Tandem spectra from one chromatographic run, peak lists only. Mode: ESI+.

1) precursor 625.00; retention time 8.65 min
strong (>30%): 160.0761 266.1906 268.2061 282.2220
medium (5-30%): 130.0653 234.1278 236.1438 257.1071 270.2217 280.2061 286.2538 298.2534 300.2691 312.2689 314.2838 328.3008 359.2398 557.3660

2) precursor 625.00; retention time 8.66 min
strong (>30%): 160.0762 266.1911 268.2063 282.2223
medium (5-30%): 234.1276 236.1437 256.2063 257.1072 270.2209 280.2064 286.2533 298.2534 300.2689 312.2689 314.2836 328.3001 359.2403 557.3652

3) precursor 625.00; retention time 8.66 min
strong (>30%): 160.0760 266.1911 268.2064 282.2219
medium (5-30%): 130.0652 144.1387 250.2172 256.2061 257.1071 280.2067 286.2535 298.2535 300.2692 314.2844 328.3001 359.2402 511.2521 557.3652

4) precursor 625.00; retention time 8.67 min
strong (>30%): 160.0762 268.2065 282.2217
medium (5-30%): 130.0655 144.1386 256.2064 257.1071 266.1910 269.2063 270.2211 280.2061 286.2537 298.2533 300.2687 312.2693 328.3005 511.2520 557.3652

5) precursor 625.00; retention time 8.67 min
strong (>30%): 144.1388 160.0760 268.2063 282.2219
medium (5-30%): 130.0655 250.2166 254.1912 256.2065 257.1057 266.1904 269.2064 280.2064 298.2531 300.2690 312.2685 314.2845 328.3000 511.2514

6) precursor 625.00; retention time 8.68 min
strong (>30%): 160.0761 268.2066 282.2221 511.2513
medium (5-30%): 130.0651 144.1388 250.2175 254.1913 256.2065 257.1059 266.1911 269.2060 270.2205 280.2061 298.2533 300.2687 328.3002 491.1533

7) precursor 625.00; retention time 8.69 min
strong (>30%): 160.0759 268.2063 282.2220 511.2520
medium (5-30%): 130.0656 144.1389 250.2166 254.1913 256.2072 257.1061 266.1904 269.2070 280.2057 286.2531 298.2531 300.2693 328.3007 474.2516

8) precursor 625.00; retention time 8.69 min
strong (>30%): 160.0759 268.2064 282.2221
medium (5-30%): 130.0657 250.2172 254.1911 256.2064 257.1063 266.1901 269.2064 270.2213 280.2060 286.2538 298.2531 298.3473 300.2682 328.2999 511.2513

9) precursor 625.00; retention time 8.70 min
strong (>30%): 160.0759 266.1904 268.2063 282.2217 298.3471
medium (5-30%): 130.0650 250.2172 254.1908 256.2062 257.1067 269.2065 280.2065 286.2538 298.2532 300.2685 328.3000 496.2630 511.2507

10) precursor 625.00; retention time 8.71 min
strong (>30%): 160.0759 268.2061 282.2221 298.3474
medium (5-30%): 250.2173 256.2059 257.1075 266.1905 280.2058 298.2535 299.2196 299.3511 300.2693 328.3004 496.1681 496.2637 511.2522 601.3922

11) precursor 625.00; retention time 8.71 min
strong (>30%): 160.0760 268.2064 282.2223 298.3473
medium (5-30%): 250.2172 256.2065 257.1075 266.1905 270.2207 280.2072 298.2534 299.2200 299.3511 300.2688 328.3006 496.1686 496.2634 511.2524

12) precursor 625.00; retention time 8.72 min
strong (>30%): 160.0758 250.2169 266.1909 268.2058 282.2218 298.3471 300.2687 496.1683 511.2515
medium (5-30%): 250.1596 256.2056 257.1075 270.2215 280.2065 298.2535 299.2208 328.3004 342.3158

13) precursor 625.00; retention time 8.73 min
strong (>30%): 160.0760 250.2170 268.2061 282.2222 298.3469 300.2686 342.3156 511.2515
medium (5-30%): 250.1590 256.2062 257.1071 266.1911 270.2210 280.2065 298.2535 328.3006 496.1689 518.2775

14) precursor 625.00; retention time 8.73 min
strong (>30%): 160.0760 250.2169 268.2066 282.2219 300.2687 304.3002 342.3159 518.2764
medium (5-30%): 250.1591 256.2059 257.1074 266.1908 270.2218 280.2064 298.2530 317.2088 328.2998 511.2511

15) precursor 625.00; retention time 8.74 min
strong (>30%): 160.0760 250.1591 270.2216 282.2216 304.3007 317.2088 342.3156 460.1903
medium (5-30%): 250.2169 256.0997 257.1071 268.2061 280.2060 298.2538 300.2686 312.2691 398.1522 429.1711

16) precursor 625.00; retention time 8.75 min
strong (>30%): 160.0761 257.1069 268.2065 282.2222 317.2097 398.1525 429.1716 460.1898
medium (5-30%): 250.1593 250.2170 256.1002 270.2217 280.2062 298.2532 300.2694 342.3161 540.2906 620.2661

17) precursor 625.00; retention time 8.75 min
strong (>30%): 160.0759 236.1438 257.1068 268.2059 282.2222 317.2088 398.1523 429.1716 460.1897 540.2899
medium (5-30%): 250.1595 250.2169 256.0995 270.2212 280.2065 298.2533 300.2689 620.2665

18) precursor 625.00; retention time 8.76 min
strong (>30%): 160.0761 187.1123 236.1441 257.1072 268.2064 282.2222 317.2091 398.1528 429.1714 460.1901
medium (5-30%): 207.1047 250.2171 254.1912 256.0996 266.1914 298.2539 300.2691 540.2906

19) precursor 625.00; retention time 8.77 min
strong (>30%): 160.0760 187.1124 236.1435 257.1068 268.2064 282.2220
medium (5-30%): 207.1042 250.2171 254.1905 256.0992 266.1902 280.2061 298.2534 300.2691 315.1957 317.2088 460.1883 562.3026

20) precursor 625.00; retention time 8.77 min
strong (>30%): 160.0763 187.1124 236.1437 268.2061 282.2224 562.3048
medium (5-30%): 130.0659 207.1045 250.2172 254.1910 256.0999 257.1076 262.2176 266.1915 280.2066 298.2537 300.2693 315.1962

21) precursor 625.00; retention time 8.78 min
strong (>30%): 160.0762 187.1124 236.1437 268.2067 282.2224
medium (5-30%): 207.1043 250.2171 254.1912 256.0998 257.1074 262.2173 266.1909 280.2071 298.2535 300.2693 312.2693 315.1961 562.3028

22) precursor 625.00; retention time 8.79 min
strong (>30%): 160.0764 187.1120 268.2061 282.2218 343.2464
medium (5-30%): 207.1046 236.1443 250.2170 254.1919 256.1001 257.1068 262.2170 266.1907 270.2216 280.2063 298.2528 300.2687 312.2692

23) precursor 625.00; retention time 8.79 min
strong (>30%): 160.0762 268.2064 282.2220 343.2458
medium (5-30%): 130.0656 236.1436 250.2168 254.1908 257.1071 262.2177 266.1907 270.2215 280.2060 298.2535 300.2694 312.2691 342.3157 584.3160

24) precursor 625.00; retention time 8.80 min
strong (>30%): 160.0761 254.1908 268.2063 282.2219 343.2461
medium (5-30%): 250.2171 257.1080 262.2173 266.1903 269.2073 270.2205 279.0953 280.2061 298.2528 300.2690 312.2692 342.3167 584.3158

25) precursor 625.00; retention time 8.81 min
strong (>30%): 160.0760 254.1907 268.2062 282.2219 343.2457
medium (5-30%): 250.2169 256.2065 257.1069 262.2175 266.1903 269.2076 270.2204 279.0973 298.2530 300.2690 312.2689 340.3000 342.3159

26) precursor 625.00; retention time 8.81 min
strong (>30%): 160.0761 254.1908 268.2066 282.2223 343.2459
medium (5-30%): 250.2174 256.2065 257.1077 262.2178 266.1907 269.2080 270.2205 279.0995 300.2694 312.2689 340.3007 342.3156 371.1425

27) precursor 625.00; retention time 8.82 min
strong (>30%): 160.0760 254.1910 256.2064 268.2063 279.1059 282.2224
medium (5-30%): 250.2170 257.1071 262.2176 266.1912 269.2085 270.2210 298.2545 300.2687 340.3008 342.3156 343.2455 371.1420

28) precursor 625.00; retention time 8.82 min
strong (>30%): 160.0763 254.1917 256.2063 257.1083 268.2073 270.2223 282.2227
medium (5-30%): 84.9602 119.0858 250.2177 256.1002 262.2180 266.1908 269.2086 300.2693 340.3018 342.3170 371.1417

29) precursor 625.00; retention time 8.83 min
strong (>30%): 160.0760 254.1906 256.1001 256.2067 257.1076 268.2069 270.2216 282.2225
medium (5-30%): 250.2175 262.2165 269.2086 279.0985 300.2688 340.3003 342.3154 371.1418 511.2518 588.2201

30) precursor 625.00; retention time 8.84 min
strong (>30%): 160.0759 254.1907 256.0999 256.2066 257.1073 268.2063 270.2216 282.2216
medium (5-30%): 130.0661 201.0473 250.2169 262.2169 279.0945 298.2535 300.2689 312.2692 511.2521 588.2196

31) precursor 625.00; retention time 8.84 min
strong (>30%): 160.0761 254.1908 256.1003 257.1068 268.2062 270.2218 282.2217
medium (5-30%): 250.1592 250.2169 256.2061 262.2170 279.0941 298.2538 300.2686 312.2690 328.3121 511.2521 588.2191

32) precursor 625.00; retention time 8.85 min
strong (>30%): 160.0762 254.1909 257.1074 268.2061 270.2218 282.2224 312.3268 328.3163 387.2718
medium (5-30%): 201.0475 250.1591 250.2170 256.1000 256.2060 262.2169 298.2538 300.2693 511.2529

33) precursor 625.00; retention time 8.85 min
strong (>30%): 160.0760 254.1906 257.1074 268.2065 270.2217 282.2221 312.3267 328.3150 387.2717
medium (5-30%): 130.0654 250.1593 250.2171 256.0998 262.2170 280.2068 298.2534 300.2686 312.2686

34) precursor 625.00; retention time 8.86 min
strong (>30%): 160.0761 254.1908 257.1071 268.2062 270.2214 282.2220 312.3263 387.2720
medium (5-30%): 250.1596 250.2165 256.1012 262.2166 298.2540 300.2688 328.3133 388.2751 487.3247 511.2527

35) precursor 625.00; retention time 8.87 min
strong (>30%): 160.0760 254.1908 268.2060 270.2216 282.2221 387.2720
medium (5-30%): 250.1599 250.2169 256.1012 257.1075 262.2168 300.2687 312.2691 312.3262 328.3118 388.2758 487.3239 511.2517

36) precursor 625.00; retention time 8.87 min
strong (>30%): 160.0760 250.1600 254.1910 268.2065 270.2214 282.2220 387.2721
medium (5-30%): 250.2173 256.1010 257.1078 262.2175 298.2537 300.2690 312.2696 342.3158 388.2767 487.3246 511.2527

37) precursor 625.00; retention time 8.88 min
strong (>30%): 160.0762 250.1599 254.1909 257.1075 268.2063 270.2214 282.2223 387.2721
medium (5-30%): 250.2179 256.1013 262.2173 283.2632 298.2536 300.2696 312.2688 327.1577 487.3245 511.2522

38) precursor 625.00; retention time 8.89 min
strong (>30%): 160.0761 250.1600 254.1907 257.1071 268.2064 270.2217 282.2224 283.2640 387.2717
medium (5-30%): 250.2169 256.1005 262.2173 300.2692 312.2692 327.1573 402.3592 487.3248 511.2524

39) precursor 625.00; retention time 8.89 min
strong (>30%): 160.0759 268.2064 283.2634
medium (5-30%): 246.1273 250.1589 250.2169 254.1909 256.1008 257.1070 262.2168 266.1911 270.2211 282.2217 284.2652 300.2684 327.1573 402.3588 487.3240

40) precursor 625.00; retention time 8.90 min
strong (>30%): 160.0762 268.2061 270.3161 283.2637
medium (5-30%): 221.1201 246.1277 250.1595 250.2173 256.1007 257.1069 262.2181 266.1914 270.2216 282.2215 284.2658 300.2693 402.3583 487.3240

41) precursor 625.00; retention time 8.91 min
strong (>30%): 160.0762 268.2066 270.3162 283.2639
medium (5-30%): 221.1207 236.1442 246.1283 250.1593 250.2175 256.1004 257.1075 266.1910 270.2217 271.3193 282.2224 300.2690 402.3589 431.2979

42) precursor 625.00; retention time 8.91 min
strong (>30%): 270.3162
medium (5-30%): 160.0762 236.1438 246.1283 250.2170 256.1002 257.1076 262.2168 266.1909 268.2066 270.2214 271.3197 280.2070 282.2222 283.2637 300.2699 340.3000 431.2987

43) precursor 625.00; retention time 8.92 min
strong (>30%): 270.3161
medium (5-30%): 135.0809 160.0761 236.1443 246.1284 256.1003 257.1073 262.2170 268.2065 270.2217 271.3197 280.2061 282.2223 283.2641 300.2686 306.2053 340.3005 431.2981

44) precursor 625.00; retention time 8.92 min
strong (>30%): 270.3160
medium (5-30%): 135.0809 160.0760 236.1440 246.1283 250.2169 256.1000 257.1072 268.2065 270.2215 271.3193 280.2066 282.2215 300.2686 306.2056 340.3007 431.2981 432.3016

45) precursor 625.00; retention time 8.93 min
strong (>30%): 160.0763 268.2063 270.3161 431.2984
medium (5-30%): 236.1438 250.2168 256.1002 257.1078 262.2172 266.1908 270.2213 271.3194 280.2066 282.2221 300.2689 306.2060 327.0794 376.1742

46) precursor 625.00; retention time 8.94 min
strong (>30%): 160.0760 268.2064 270.3163 376.1737 431.2981
medium (5-30%): 236.1437 250.2167 256.1001 257.1074 262.2168 266.1912 270.2216 271.3197 280.2066 282.2217 300.2689 312.2690 327.0791

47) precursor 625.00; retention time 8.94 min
strong (>30%): 160.0762 257.1073 268.2067 270.2217 270.3162 282.2226 376.1737
medium (5-30%): 130.0656 250.2179 256.1004 262.2168 266.1907 271.3189 280.2070 284.2376 300.2697 312.2693 431.2977

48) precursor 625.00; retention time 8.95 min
strong (>30%): 160.0762 268.2063 270.3158 376.1732
medium (5-30%): 130.0658 250.1591 250.2169 256.1006 257.1077 262.2172 266.1904 270.2216 280.2067 282.2223 284.2376 298.2528 300.2687 312.2685

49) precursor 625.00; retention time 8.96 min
strong (>30%): 160.0761 268.2065 270.2216 270.3161 332.3320 475.3239
medium (5-30%): 91.0547 130.0656 240.2693 250.1601 250.2168 257.1073 262.2170 280.2061 282.2220 284.2384 300.2692 376.1731

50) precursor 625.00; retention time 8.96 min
strong (>30%): 91.0546 160.0760 240.2692 332.3315
medium (5-30%): 250.1600 250.2169 257.1072 262.2169 268.2066 270.2207 270.3156 280.2063 282.2222 284.2375 284.3317 300.2686 333.3352 475.3244

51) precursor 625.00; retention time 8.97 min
strong (>30%): 91.0546 240.2691 284.3317 332.3319
medium (5-30%): 160.0762 241.2727 268.2064 270.2213 285.3352 333.3350 475.3241
weak (<5%): 250.2169 257.1072 282.2221 300.2687

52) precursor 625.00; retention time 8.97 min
strong (>30%): 91.0545 240.2691 284.3319 332.3318
medium (5-30%): 160.0761 241.2724 268.2061 270.2211 285.3360 333.3349 475.3242
weak (<5%): 439.2305

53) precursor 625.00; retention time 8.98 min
strong (>30%): 284.3320 332.3320
medium (5-30%): 91.0547 160.0764 240.2694 285.3362 333.3351 475.3242
weak (<5%): 270.2213

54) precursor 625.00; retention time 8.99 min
strong (>30%): 284.3319
medium (5-30%): 91.0547 160.0761 240.2691 285.3369 332.3319 333.3351

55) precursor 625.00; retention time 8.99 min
strong (>30%): 284.3318
medium (5-30%): 160.0763 285.3362 332.3319
weak (<5%): 240.2691

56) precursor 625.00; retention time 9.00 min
strong (>30%): 284.3319
medium (5-30%): 160.0761 270.2214 285.3349 332.3318 519.3455
weak (<5%): 319.2244 343.2246

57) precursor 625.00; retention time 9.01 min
strong (>30%): 284.3318
medium (5-30%): 160.0762 257.1080 268.2064 270.2217 282.2219 285.3354 300.2685 319.2253 332.3311 343.2247 519.3478
weak (<5%): 250.2174 256.1023 262.2175

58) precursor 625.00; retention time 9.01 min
strong (>30%): 160.0761 284.3318
medium (5-30%): 98.9844 250.2170 256.1025 257.1073 262.2170 268.2061 270.2218 280.2072 282.2220 285.3351 296.2951 300.2693 319.2250 327.1571 420.1995 519.3488

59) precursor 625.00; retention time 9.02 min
strong (>30%): 98.9847 160.0761 284.3317 296.2952 319.2253 420.1992 519.3491
medium (5-30%): 80.9742 256.1013 257.1075 268.2060 270.2222 280.2063 282.2217 285.3350 289.1539 300.2688 327.1574

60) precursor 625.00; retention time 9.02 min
strong (>30%): 98.9846 160.0760 257.1072 284.3317 289.1541 296.2951 319.2250 420.1993 519.3494
medium (5-30%): 80.9736 250.1593 256.1017 268.2066 280.2063 282.2217 300.2690 327.1573 421.2033

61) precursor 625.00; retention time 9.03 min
strong (>30%): 98.9843 160.0759 284.3311 289.1538 296.2946 319.2244 420.1988
medium (5-30%): 80.9738 135.0806 243.0916 250.1592 256.1002 257.1074 268.2054 280.2062 282.2216 421.2021 519.3481

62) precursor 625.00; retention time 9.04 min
strong (>30%): 98.9845 135.0809 160.0760 284.3315 289.1542 296.2955 319.2251 420.1990
medium (5-30%): 80.9739 243.0923 250.1595 256.1011 257.1075 268.2058 280.2072 282.2220 297.2989 563.3751

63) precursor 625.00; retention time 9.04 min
strong (>30%): 98.9843 135.0807 160.0759 284.3315 289.1541 296.2952 563.3748
medium (5-30%): 80.9741 250.1593 256.1006 257.1071 268.2062 280.2057 282.2220 297.2988 300.2688 319.2252 420.1994

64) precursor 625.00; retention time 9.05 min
strong (>30%): 98.9845 135.0808 160.0758 289.1543 296.2953 563.3752
medium (5-30%): 221.1197 250.1594 256.1013 257.1070 268.2066 270.2220 280.2060 282.2217 284.3315 297.2989 300.2688 319.2249

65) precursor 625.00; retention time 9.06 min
strong (>30%): 98.9847 135.0808 160.0759 250.1595 257.1076 268.2064 280.2061 296.2952 563.3748
medium (5-30%): 250.2171 256.1022 270.2213 282.2223 284.3321 289.1546 296.2380 300.2689 312.2690

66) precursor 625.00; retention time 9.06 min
strong (>30%): 160.0760 280.2059 296.2950 563.3745
medium (5-30%): 98.9847 135.0809 230.0968 250.1590 256.1017 257.1071 268.2058 270.2217 282.2220 284.3315 296.2370 300.2683 312.2695 605.3871

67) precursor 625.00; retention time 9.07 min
strong (>30%): 160.0762 268.2062 270.2213 280.2063 441.3796 605.3863
medium (5-30%): 230.0966 236.1435 250.1595 256.1011 257.1075 282.2218 284.3314 296.2377 296.2959 300.2689 312.2692 563.3752

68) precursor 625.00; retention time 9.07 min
strong (>30%): 160.0758 257.1071 280.2061 441.3801 464.2258 605.3871 607.4019
medium (5-30%): 207.1044 230.0966 236.1433 256.1007 262.2173 268.2059 270.2208 279.0933 282.2215 300.2683 312.2694

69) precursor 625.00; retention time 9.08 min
strong (>30%): 160.0760 257.1070 280.2060 441.3797 464.2257 605.3864 607.4013
medium (5-30%): 207.1038 236.1435 250.2168 256.1011 262.2170 268.2060 270.2214 282.2214 300.2683 312.2691 465.2282

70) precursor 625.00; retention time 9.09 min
strong (>30%): 160.0760 464.2254 605.3868 607.4016
medium (5-30%): 201.0469 236.1437 250.2175 256.1001 257.1064 268.2060 270.2210 280.2062 282.2225 300.2684 312.2690 391.2455 441.3807 465.2292

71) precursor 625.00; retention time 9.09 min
strong (>30%): 160.0760 464.2259 605.3873
medium (5-30%): 201.0479 250.2181 256.1003 257.1070 262.2167 268.2066 270.2226 279.0942 280.2039 282.2219 300.2691 312.2697 391.2460 465.2290 607.4019

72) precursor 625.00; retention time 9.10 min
strong (>30%): 160.0762 464.2258 605.3871
medium (5-30%): 130.0655 250.2169 256.0999 257.1068 262.2177 268.2062 279.0941 280.2029 282.2213 300.2690 312.2690 401.2873 465.2290 523.2518 607.4010

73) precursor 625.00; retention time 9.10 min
strong (>30%): 160.0760 257.1069 268.2060 280.2033 282.2216 464.2257 605.3872
medium (5-30%): 130.0656 250.2166 256.0996 262.2163 300.2693 312.2690 358.2368 401.2873 465.2287 523.2523 606.3892

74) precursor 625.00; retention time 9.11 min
strong (>30%): 160.0760 257.1069 268.2062 282.2217 464.2258 605.3874
medium (5-30%): 130.0655 201.0471 250.2170 256.0995 262.2173 279.0942 280.2036 300.2687 312.2694 401.2874 523.2520 606.3903

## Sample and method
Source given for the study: cover crops
Run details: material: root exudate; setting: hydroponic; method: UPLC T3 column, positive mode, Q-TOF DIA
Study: CoverCrop RootExudates LCMS/MS DIA
